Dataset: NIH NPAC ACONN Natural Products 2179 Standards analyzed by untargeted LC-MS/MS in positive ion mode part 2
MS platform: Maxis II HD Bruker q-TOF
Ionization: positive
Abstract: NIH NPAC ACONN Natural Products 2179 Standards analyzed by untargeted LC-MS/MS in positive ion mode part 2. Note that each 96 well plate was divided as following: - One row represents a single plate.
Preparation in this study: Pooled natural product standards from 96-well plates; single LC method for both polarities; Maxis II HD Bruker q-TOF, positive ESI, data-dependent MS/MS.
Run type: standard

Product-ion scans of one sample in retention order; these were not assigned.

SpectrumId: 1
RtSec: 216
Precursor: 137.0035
mzs: [95.009, 104.015, 86.992, 96.000, 77.988, 125.012, 86.004, 97.004, 87.988, 102.952, 108.009, 116.008, 81.999, 80.013, 120.128, 108.995, 89.983, 76.998, 109.988, 69.987, 120.963, 97.061]
intensities: [100, 85, 81, 73, 27, 23, 16, 12, 6, 6, 6, 5, 5, 4, 4, 4, 4, 4, 4, 3, 3, 3]

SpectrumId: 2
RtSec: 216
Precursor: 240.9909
mzs: [84.959, 198.994, 180.986, 162.974, 102.971, 111.078, 119.087, 79.019, 140.007, 134.979, 120.983, 101.011, 138.994, 147.961, 184.987, 93.088, 183.014, 199.960, 202.997, 213.135]
intensities: [100, 21, 18, 17, 16, 7, 7, 6, 6, 6, 6, 5, 5, 4, 4, 4, 4, 3, 3, 3]

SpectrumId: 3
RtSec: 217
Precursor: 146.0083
mzs: [95.009, 86.003, 104.014, 86.992, 77.987, 125.011, 95.999, 87.999, 116.007, 70.956, 134.920, 90.950, 102.953, 88.914, 105.005, 76.998, 108.011, 108.997, 85.054, 137.930, 108.960, 116.909]
intensities: [100, 52, 45, 24, 22, 16, 13, 11, 10, 10, 9, 9, 8, 7, 7, 5, 5, 4, 4, 4, 3, 3]

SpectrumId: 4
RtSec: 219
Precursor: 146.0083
mzs: [95.009, 104.016, 95.997, 86.003, 116.914, 125.012, 109.989, 116.008, 86.994, 105.019, 134.919, 95.124, 116.993, 76.994, 102.945, 123.991, 136.913, 90.948, 97.001, 104.949, 106.926, 70.957]
intensities: [100, 40, 39, 28, 17, 14, 14, 12, 10, 8, 7, 7, 6, 6, 6, 6, 6, 5, 4, 4, 3, 3]

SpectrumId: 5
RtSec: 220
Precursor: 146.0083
mzs: [95.009, 86.992, 95.999, 104.013, 90.947, 77.988, 86.005, 117.050, 99.007, 88.908, 100.944, 74.974, 70.956, 108.009, 116.999, 79.018, 125.010, 87.999, 93.022, 106.980, 69.989, 97.996]
intensities: [100, 94, 68, 57, 29, 16, 16, 13, 13, 12, 12, 11, 10, 9, 9, 9, 8, 8, 7, 7, 6, 6]

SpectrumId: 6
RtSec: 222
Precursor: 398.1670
mzs: [195.055, 387.134, 177.045, 303.080, 303.113, 321.090, 219.056, 201.008, 285.065, 146.996, 84.959, 237.063, 249.065, 369.121, 159.032, 109.028, 237.030, 219.016, 110.977, 209.073, 388.142, 196.060]
intensities: [100, 55, 53, 29, 28, 22, 21, 20, 17, 16, 16, 15, 14, 13, 13, 12, 12, 11, 10, 10, 8, 8]

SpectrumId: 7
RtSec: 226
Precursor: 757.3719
mzs: [211.098, 127.040, 415.235, 109.029, 295.154, 85.064, 247.119, 212.100, 416.241, 99.044, 313.165, 128.042, 229.110, 296.156, 232.101]
intensities: [100, 95, 43, 27, 18, 13, 9, 9, 9, 5, 4, 3, 3, 3, 3]

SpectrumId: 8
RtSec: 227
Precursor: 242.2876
mzs: [242.285, 184.982, 112.057, 162.978, 172.951, 105.979, 121.993, 165.011, 147.965, 181.993, 201.005, 84.959, 164.967, 71.082]
intensities: [100, 14, 11, 7, 7, 7, 7, 6, 5, 5, 5, 4, 3, 3]

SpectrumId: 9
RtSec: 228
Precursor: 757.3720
mzs: [211.097, 127.039, 415.235, 85.064, 295.154, 109.028, 416.241, 212.105, 232.100, 247.117, 296.158, 233.112, 229.113, 313.163, 97.030, 280.112, 232.079, 331.025, 355.149, 521.199, 168.052, 532.279]
intensities: [100, 49, 38, 26, 24, 22, 14, 8, 8, 8, 7, 5, 4, 4, 4, 4, 4, 3, 3, 3, 3, 2]

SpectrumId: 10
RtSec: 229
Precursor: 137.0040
mzs: [95.009, 95.999, 86.993, 104.016, 86.003, 77.987, 97.000, 116.006, 87.990, 89.062, 75.030, 125.011, 119.955, 76.998, 78.994, 88.035, 95.036, 99.005, 105.002, 78.084, 102.955, 88.947]
intensities: [100, 63, 58, 46, 42, 22, 14, 13, 8, 7, 7, 6, 6, 5, 5, 5, 5, 5, 5, 5, 4, 4]

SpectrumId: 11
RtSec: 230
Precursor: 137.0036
mzs: [95.009, 86.992, 95.999, 116.007, 104.012, 77.985, 86.003, 125.017, 97.006, 117.005, 118.944, 78.985, 106.997, 107.992, 99.007, 98.986, 87.927, 102.971, 105.938, 100.005]
intensities: [100, 73, 53, 22, 17, 15, 10, 4, 4, 3, 3, 3, 3, 3, 3, 3, 3, 3, 3, 2]

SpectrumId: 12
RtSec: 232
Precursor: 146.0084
mzs: [95.009, 86.004, 104.014, 95.996, 86.997, 96.999, 116.004, 72.936, 77.987, 105.011, 117.018, 108.957, 78.047, 107.000, 72.991, 89.934, 87.907, 70.958, 122.942, 117.944, 124.992, 87.993]
intensities: [100, 90, 75, 62, 42, 34, 33, 31, 29, 26, 21, 19, 18, 16, 13, 13, 12, 12, 11, 11, 10, 10]
